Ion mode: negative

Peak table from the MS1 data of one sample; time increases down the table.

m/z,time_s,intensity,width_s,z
474.264,3868,9.5e3,14,1
620.428,3870,4.7e3,128,-
793.390,3870,3.0e3,145,-
694.184,3872,1.7e3,113,-
1099.689,3877,3.9e3,977,-
1042.650,3877,1.8e3,162,-
609.395,3877,1.7e3,104,-
619.291,3877,1.6e3,16,-
836.363,3888,2.1e3,23,-
619.424,3891,1.1e4,161,-
215.488,3905,1.5e3,12,-
978.484,3905,1.5e3,28,-
160.957,3907,1.0e4,245,-
794.393,3912,1.7e3,63,-
392.978,3912,1.7e3,17,-
459.204,3914,2.2e3,12,-
633.171,3914,1.6e3,12,-
714.482,3919,2.1e3,26,-
632.322,3924,1.7e3,47,-
865.545,3924,1.5e3,18,-
215.166,3926,3.0e3,19,-
962.501,3926,2.2e3,72,-
457.118,3926,1.9e3,28,-
283.153,3928,2.2e3,30,-
663.280,3930,1.7e3,16,-
207.060,3937,7.1e3,565,-
694.434,3937,2.2e3,120,-
215.166,3940,2.8e3,14,-
595.291,3954,1.3e4,16,1
663.279,3954,1.6e3,11,-
1100.693,3956,2.9e3,316,-
901.352,3956,1.6e3,56,-
629.234,3956,1.6e3,34,-
933.292,3956,1.5e3,38,-
160.957,3960,1.1e4,45,-
868.537,3960,5.8e3,590,-
738.299,3962,2.0e3,156,-
979.531,3967,1.8e3,47,-
693.522,3967,1.5e3,151,-
1042.500,3967,1.5e3,40,-
